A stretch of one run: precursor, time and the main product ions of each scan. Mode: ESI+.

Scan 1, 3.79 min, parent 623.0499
269.936 4
289.943 7
290.927 4
311.947 5
329.959 4
331.954 14
351.958 10
352.946 4
353.958 4
393.971 25
395.967 4
413.977 15
415.974 14
455.989 23
457.983 8
475.994 24
477.989 39
478.991 6
540.007 100
541.009 13
558.017 35
559.015 5

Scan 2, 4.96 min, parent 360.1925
105.036 59
106.036 11
149.059 13
163.075 100
164.070 6
191.099 6
208.961 6
213.985 6
217.076 6
221.860 6
237.040 6
254.948 6
262.998 7
270.917 7
331.215 13
337.390 7

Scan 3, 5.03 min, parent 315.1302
105.033 53
111.114 4
149.059 100
150.065 10
172.869 3
174.066 4
207.054 4
274.114 4
290.890 3

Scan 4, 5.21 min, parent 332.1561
105.032 29
106.035 2
149.059 100
150.061 18
191.173 3
201.928 3
205.000 2
227.138 3
266.916 2
302.855 2
303.192 2

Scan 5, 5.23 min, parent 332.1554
105.033 32
106.038 5
135.077 3
149.059 100
150.063 16
214.923 2
218.012 2
219.944 2
236.875 2
276.874 2
287.863 3
289.135 2
298.936 2
303.966 2

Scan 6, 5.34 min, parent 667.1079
206.990 2
286.823 3
331.950 2
373.961 2
414.004 2
477.999 3
512.777 2
518.000 2
540.006 15
542.686 2
577.095 2
622.029 100
622.285 2
623.033 22
624.026 4
634.928 2
647.976 3
658.917 2

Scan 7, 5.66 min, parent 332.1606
105.033 27
106.040 3
107.039 2
149.060 100
149.092 3
150.060 12
151.135 2
172.944 2
188.030 2
192.914 2
219.124 2
273.952 1

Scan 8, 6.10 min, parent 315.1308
105.034 40
108.910 5
149.060 100
150.064 24
155.084 5
193.062 5
197.008 5
244.970 4
268.965 4
312.923 3

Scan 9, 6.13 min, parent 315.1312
105.035 38
105.890 3
106.033 3
135.043 3
149.035 3
149.059 100
150.063 11
229.912 3
251.240 4
284.995 3

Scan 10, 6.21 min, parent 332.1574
105.034 43
107.034 2
149.059 100
149.117 2
150.063 12
258.821 2
266.882 2
269.859 2
303.131 2
303.900 2

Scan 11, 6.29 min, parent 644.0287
149.060 100
162.922 31
246.916 29
337.105 46
404.840 30
456.780 35
461.967 29
486.721 34
492.723 31
492.799 40
527.834 36
532.754 29
602.026 61

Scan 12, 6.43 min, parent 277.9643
133.013 6
163.987 6
180.983 6
191.081 8
201.945 7
206.904 8
208.907 9
244.923 38
245.922 6
260.963 6
262.933 100
263.931 12
264.913 7
264.938 7

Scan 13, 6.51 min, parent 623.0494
125.991 4
269.936 4
287.949 4
289.942 7
290.927 7
329.959 6
331.954 11
351.960 9
353.953 5
393.971 22
411.981 5
413.977 16
415.972 13
455.988 19
457.982 5
475.993 22
477.989 38
478.988 4
540.006 100
541.009 11
558.016 35
559.018 5

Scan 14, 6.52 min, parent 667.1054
269.940 2
291.076 3
338.819 2
342.000 2
353.968 2
364.409 2
415.973 2
434.953 2
475.960 2
477.026 2
477.988 4
507.955 2
540.006 10
558.021 2
621.961 2
622.029 100
623.033 17
624.018 2
626.759 2
631.485 2

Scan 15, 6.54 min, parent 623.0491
269.937 5
287.951 4
289.943 6
290.927 5
329.961 5
331.953 13
351.960 10
353.955 6
373.961 4
393.969 22
395.965 7
411.984 4
413.976 12
415.974 12
455.987 18
457.984 8
475.994 21
477.989 34
478.989 6
540.005 100
541.011 12
558.017 29

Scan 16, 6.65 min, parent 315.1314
105.035 38
149.060 100
150.063 13
152.922 4
190.128 4
254.832 3
260.871 3
277.926 3

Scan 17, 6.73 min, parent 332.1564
105.034 48
106.037 5
121.099 5
145.100 3
149.059 100
150.062 11
150.114 5
178.062 4
259.844 3
260.888 3
269.861 4
277.178 4

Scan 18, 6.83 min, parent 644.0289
149.010 48
149.063 63
341.870 41
401.434 40
416.716 35
437.144 41
499.383 38
508.825 35
516.611 43
530.806 40
602.021 100

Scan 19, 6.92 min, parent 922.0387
205.094 36
319.875 71
382.737 43
552.772 49
622.019 100
763.778 46
792.733 36
826.915 48
914.573 33

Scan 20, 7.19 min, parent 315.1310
104.963 5
105.034 25
106.054 4
149.060 100
150.066 13
150.879 3
167.101 3
181.084 4
228.966 4
238.960 4
261.900 3
262.092 4
287.890 3
297.047 3
313.216 3

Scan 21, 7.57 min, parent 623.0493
125.991 4
269.936 6
289.943 8
290.930 4
291.939 4
311.948 5
331.955 11
333.950 5
351.960 11
353.958 5
393.971 24
395.966 5
413.977 16
415.973 16
455.988 21
457.982 7
475.994 26
477.989 39
478.987 4
540.007 100
541.010 12
558.017 36

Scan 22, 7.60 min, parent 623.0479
269.937 4
287.947 4
289.945 8
290.927 5
291.940 5
329.958 6
331.955 14
351.959 10
353.957 5
373.965 5
393.971 24
395.968 4
413.977 17
415.973 15
455.990 20
457.985 7
475.996 25
477.991 41
478.991 5
540.008 100
541.012 10
558.020 35

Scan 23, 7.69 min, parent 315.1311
105.034 47
123.087 5
149.061 100
150.065 17
184.957 5
219.052 4
268.980 4
271.959 4
280.896 4
285.837 5

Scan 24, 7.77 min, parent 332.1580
105.033 32
149.060 100
150.062 13
162.109 2
185.019 2
250.851 3
258.923 2
260.944 2
312.925 2

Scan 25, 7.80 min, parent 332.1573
105.035 35
107.086 2
112.069 3
149.059 100
150.063 11
151.035 2
176.103 4
186.935 2
255.881 3
257.194 2
266.079 2
274.898 3
306.896 2
327.692 2

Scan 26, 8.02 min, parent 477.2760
121.112 6
141.089 6
153.111 8
163.109 11
168.064 9
191.107 10
199.103 8
207.132 6
215.055 7
266.177 7
272.111 6
294.165 15
297.146 8
310.823 6
339.226 12
353.027 6
387.199 10
431.204 9
432.207 100
433.207 25
434.206 10
459.251 11

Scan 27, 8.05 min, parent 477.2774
115.039 15
133.065 6
173.059 7
187.073 8
191.072 14
191.106 8
217.155 6
219.069 8
233.089 8
238.140 5
251.101 18
255.118 5
263.088 6
266.171 7
294.168 29
339.230 6
386.200 14
414.194 9
430.187 9
432.206 100
433.205 26
475.253 7

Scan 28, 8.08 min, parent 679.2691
99.046 7
116.068 7
175.116 8
323.189 8
337.099 54
337.162 7
339.134 8
357.088 8
357.936 9
359.195 8
365.138 100
366.139 14
385.122 8
398.992 8
457.951 13
461.245 8
482.265 8
518.209 7
535.232 8
622.032 11
638.190 7
643.319 7

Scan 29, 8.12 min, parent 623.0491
269.936 4
287.945 6
289.944 8
311.947 4
329.960 4
331.955 11
351.960 8
353.956 5
373.963 5
393.970 27
395.968 6
413.976 15
415.970 13
455.988 21
457.982 7
475.994 28
477.990 38
478.986 5
540.006 100
541.011 13
558.018 35
559.021 4

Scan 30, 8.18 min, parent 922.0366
189.966 34
201.121 40
205.047 34
219.142 37
241.137 46
273.093 33
284.030 38
337.977 36
387.168 46
387.279 35
426.157 47
472.990 46
501.102 35
501.165 47
541.985 48
564.150 39
565.154 34
572.736 37
622.034 100
670.443 39
683.376 35
897.350 38

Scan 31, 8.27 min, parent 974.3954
115.037 5
133.046 5
150.079 6
154.066 3
185.080 81
186.083 9
197.086 7
209.080 17
221.082 3
227.093 22
228.098 4
281.097 9
299.112 7
311.117 7
317.123 13
347.135 8
457.106 3
479.170 4
493.163 3
498.147 4
501.081 3
501.158 100

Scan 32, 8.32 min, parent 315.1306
98.975 4
102.970 5
105.034 55
105.068 5
109.029 7
109.061 7
113.057 6
149.060 100
150.063 12
178.067 6
182.056 5
197.081 5
205.037 9
211.066 5
223.045 5
243.056 5
244.998 5
255.120 5
256.998 4
259.053 5
313.128 6
313.165 10

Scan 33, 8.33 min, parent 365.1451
104.065 4
115.081 4
124.048 6
133.101 4
139.035 8
153.053 64
153.109 5
154.060 20
167.073 9
168.139 4
170.057 8
181.060 4
185.081 100
186.082 5
209.021 4
235.073 4
239.092 5
251.812 4
269.191 4
279.121 4
293.178 5
322.184 7

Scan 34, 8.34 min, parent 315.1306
95.050 5
105.034 53
106.036 6
107.083 4
123.050 4
149.059 100
149.097 5
150.063 15
151.121 4
153.094 9
161.101 4
163.082 6
163.119 4
168.968 4
177.126 6
181.047 9
201.157 6
222.105 5
238.031 4
256.942 4
266.137 5
313.156 8

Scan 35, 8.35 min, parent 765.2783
119.089 29
175.064 23
193.118 24
241.144 30
249.115 37
259.076 30
316.669 24
323.106 23
323.147 23
347.211 24
351.003 29
362.094 24
375.135 37
401.163 23
414.261 23
435.719 31
470.525 23
514.579 28
532.321 27
532.834 28
603.201 100
604.205 44

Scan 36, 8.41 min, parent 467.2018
117.039 41
175.999 27
179.111 28
191.106 39
192.935 29
201.163 30
211.101 26
223.097 35
227.114 33
229.049 29
247.052 27
249.138 31
267.120 39
269.131 100
277.989 27
283.145 28
297.128 39
298.865 29
302.062 30
338.959 27
409.178 42
411.189 35

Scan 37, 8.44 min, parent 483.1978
167.068 10
176.114 7
184.073 5
188.090 5
199.080 5
229.072 6
257.071 5
267.119 7
269.141 6
270.141 6
281.098 12
281.139 22
282.140 8
283.153 88
284.148 12
285.132 14
285.172 7
353.225 5
380.110 5
412.862 5
467.187 5
481.262 100

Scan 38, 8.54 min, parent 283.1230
96.995 17
149.046 19
149.097 18
155.013 17
167.066 29
175.078 18
185.013 16
187.103 20
194.018 18
195.999 17
203.881 18
206.982 16
207.100 23
212.068 19
215.068 17
219.048 16
226.055 16
244.958 19
265.147 100
266.144 31
267.145 19
281.131 21

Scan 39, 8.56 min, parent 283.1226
95.050 16
119.086 12
121.033 19
125.060 15
133.104 25
137.060 12
141.080 12
147.081 11
149.058 22
153.090 13
179.028 11
179.108 16
187.111 12
201.154 14
219.141 16
237.004 13
247.081 11
262.927 12
264.900 21
265.143 100
266.141 30
281.135 88

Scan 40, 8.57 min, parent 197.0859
98.059 6
108.010 4
124.111 4
133.103 5
134.102 4
134.995 7
135.046 8
140.053 6
141.058 4
149.057 7
151.040 100
151.946 4
152.041 17
163.034 6
179.067 12
180.072 5
188.009 4

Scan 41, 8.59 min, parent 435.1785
107.049 7
124.052 6
145.067 4
167.070 50
168.072 5
181.050 100
182.051 18
187.072 5
191.072 5
201.055 12
203.070 5
205.086 4
218.050 6
219.062 4
233.081 34
245.078 5
275.054 23
276.057 4
295.098 4
333.134 4
355.117 7
356.120 4

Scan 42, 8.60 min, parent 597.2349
107.051 8
127.038 7
167.070 35
173.055 7
181.048 40
187.074 12
219.103 9
233.081 37
249.112 100
251.089 6
263.091 12
281.135 23
283.117 11
283.151 30
337.102 21
365.132 7
367.116 6
387.143 14
399.139 10
401.156 6
417.155 30
418.160 14

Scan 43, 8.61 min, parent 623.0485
125.992 4
269.936 5
287.946 5
289.944 7
290.928 6
291.939 5
329.956 6
331.954 14
351.963 8
353.958 4
393.970 25
395.968 4
413.977 15
415.972 15
455.988 22
457.981 6
475.994 24
477.990 34
540.007 100
541.008 12
558.018 35
559.023 6

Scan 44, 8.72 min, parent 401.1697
159.079 18
167.070 38
217.087 33
248.080 26
263.106 27
264.078 22
271.091 16
279.102 28
280.107 16
307.090 18
315.087 100
316.087 23
322.121 16
323.125 24
330.110 76
337.103 17
343.117 19
351.121 29
353.101 16
356.129 19
368.125 33
383.149 52

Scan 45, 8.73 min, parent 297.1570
143.085 15
145.065 15
177.069 14
181.061 23
191.081 27
199.074 53
205.063 12
209.095 16
210.066 18
211.077 89
212.080 15
219.081 38
223.074 57
224.081 23
225.090 23
233.096 20
237.092 100
238.095 33
250.095 19
251.106 23
261.130 20
279.135 43

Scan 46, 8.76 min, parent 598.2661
145.063 5
167.069 41
173.060 46
174.063 6
181.051 6
187.074 7
190.062 19
193.085 5
203.067 6
205.085 100
206.088 18
217.085 38
219.100 6
223.097 12
235.099 11
247.095 15
265.107 7
330.107 7
331.110 6
351.120 8
383.153 14
401.161 11

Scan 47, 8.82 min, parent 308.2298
101.086 1
109.106 1
122.059 2
123.069 3
136.075 7
178.121 3
179.131 10
180.132 2
192.138 5
206.159 2
211.107 1
218.152 1
231.052 1
234.186 2
246.143 1
251.155 1
262.215 22
263.219 6
290.211 100
291.174 1
291.216 13
292.225 1

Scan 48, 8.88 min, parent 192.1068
98.977 9
106.063 35
107.072 9
108.082 36
112.992 8
121.089 8
122.058 23
131.003 22
133.101 8
134.059 65
135.041 10
149.009 32
149.084 11
150.092 100
151.093 8
164.070 25
165.082 9
167.024 32
174.094 31
175.025 10
181.073 36
183.080 8

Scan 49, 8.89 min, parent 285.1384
97.065 36
99.046 86
109.063 68
123.101 39
124.054 38
124.088 58
125.056 36
141.094 42
147.080 46
165.100 45
189.092 47
191.010 41
211.080 66
215.063 46
225.078 37
226.906 48
229.082 38
252.929 44
257.099 54
263.890 36
265.151 41
283.153 100

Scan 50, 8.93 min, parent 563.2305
121.026 4
161.093 3
168.056 3
181.049 19
236.102 3
265.158 3
266.149 3
267.156 6
268.160 3
281.138 4
283.152 17
285.131 100
286.139 11
301.070 20
302.074 4
319.119 3
321.138 5
323.146 4
337.101 4
371.122 3
439.126 3
515.153 5

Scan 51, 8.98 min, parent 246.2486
106.085 43
109.066 25
115.048 18
139.116 20
149.061 38
151.071 18
159.118 19
164.061 21
167.010 17
167.106 37
169.084 17
170.085 24
175.976 29
183.098 24
184.206 23
201.044 24
202.220 29
213.931 19
223.999 24
228.232 100
229.068 18
229.240 44

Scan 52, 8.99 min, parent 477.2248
135.049 10
169.051 15
175.071 11
199.078 25
211.071 19
212.081 13
213.088 16
223.076 37
233.100 11
237.091 41
238.096 22
241.088 11
251.104 25
261.133 27
267.155 17
279.138 92
280.141 27
296.184 10
297.149 100
298.157 14
349.111 12
432.209 13

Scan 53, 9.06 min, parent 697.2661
123.084 58
151.036 97
221.117 81
232.072 49
265.115 49
307.150 54
337.112 56
349.147 46
351.182 63
353.192 100
355.173 54
367.208 48
381.187 60
382.143 45
386.160 44
409.229 49
423.193 45
457.137 47
519.157 49
622.029 84
693.394 44
695.414 55

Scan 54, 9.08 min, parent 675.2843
105.074 4
121.053 3
137.060 14
151.039 100
152.043 8
163.074 4
169.049 15
170.052 4
177.052 4
181.047 7
253.156 3
295.081 14
296.088 3
297.172 4
313.093 19
335.177 3
337.099 5
347.146 3
365.134 9
391.175 3
409.060 3
443.147 3

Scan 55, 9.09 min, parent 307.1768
107.049 25
123.079 31
125.101 26
131.043 44
135.125 31
163.110 44
164.142 29
173.051 31
181.050 65
191.033 33
191.087 28
191.138 31
195.047 26
207.070 38
213.115 36
241.080 30
243.139 41
245.069 27
249.147 34
261.008 28
273.134 26
305.130 100

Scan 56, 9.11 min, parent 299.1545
96.053 37
105.068 37
119.088 35
137.098 47
139.075 46
153.126 56
163.110 46
165.066 48
183.098 53
193.083 57
203.108 34
203.146 40
205.120 56
209.117 100
211.077 60
221.151 37
224.085 46
225.087 54
227.063 71
231.143 36
263.088 35
297.169 34

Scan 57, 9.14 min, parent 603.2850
189.045 1
227.059 16
228.062 2
245.069 38
246.074 3
247.066 1
263.080 86
264.082 9
265.084 2
281.091 14
282.094 2
307.150 1
319.150 1
413.156 2
415.165 100
416.166 22
417.164 3
433.173 10
434.180 2

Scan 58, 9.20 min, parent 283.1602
107.048 100
107.078 11
130.073 7
133.065 18
135.083 14
135.121 6
147.078 26
165.070 17
165.117 6
173.095 8
181.049 6
198.064 7
199.072 8
210.058 6
211.076 43
225.089 14
232.117 7
235.111 7
236.132 6
238.070 7
247.038 6
261.037 9

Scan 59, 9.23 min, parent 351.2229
97.065 29
98.975 29
99.083 32
105.068 34
107.050 28
142.080 28
161.958 27
163.071 27
168.099 35
201.045 35
203.103 27
221.120 26
231.145 25
247.094 26
260.045 26
293.136 27
333.174 61
334.161 30
335.174 41
341.198 27
349.159 100
349.197 70

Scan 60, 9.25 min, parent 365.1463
101.062 34
107.084 38
109.065 49
111.077 40
123.044 45
139.082 45
141.094 43
163.075 40
167.070 38
181.012 32
191.063 45
200.086 39
211.098 32
251.124 38
295.097 35
301.094 35
302.109 33
306.071 35
335.104 35
349.194 100
363.180 54
363.209 43

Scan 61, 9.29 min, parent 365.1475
115.071 32
117.071 34
133.105 50
135.079 45
149.096 35
158.101 32
167.068 36
171.119 40
175.067 36
179.107 34
187.105 31
195.101 36
203.085 35
231.091 32
233.114 54
234.122 34
247.122 35
285.109 41
306.196 29
349.192 42
363.176 78
363.218 100

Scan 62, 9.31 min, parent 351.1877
97.065 100
107.085 37
123.077 34
125.097 34
136.082 45
140.070 54
143.087 38
167.104 59
177.091 44
199.002 33
201.974 43
205.127 34
208.032 36
219.077 33
221.113 42
226.151 36
249.163 34
251.123 38
317.138 38
320.714 48
333.209 35
349.160 96

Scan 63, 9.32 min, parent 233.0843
105.038 52
105.074 70
107.085 56
120.088 44
123.079 100
143.048 48
149.059 55
160.989 54
161.109 45
161.997 37
165.898 33
168.976 35
171.063 35
184.911 73
186.939 34
188.072 33
188.986 49
196.099 41
215.021 42
215.077 58
216.019 55

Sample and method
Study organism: Colostethus panamansis
Instrument: maXis
Study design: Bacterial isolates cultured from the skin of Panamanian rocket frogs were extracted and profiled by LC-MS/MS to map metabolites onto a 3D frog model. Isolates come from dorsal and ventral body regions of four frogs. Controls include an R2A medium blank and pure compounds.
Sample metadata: extract: ethyl acetate; setting: ventral skin; medium: R2A broth
Dataset: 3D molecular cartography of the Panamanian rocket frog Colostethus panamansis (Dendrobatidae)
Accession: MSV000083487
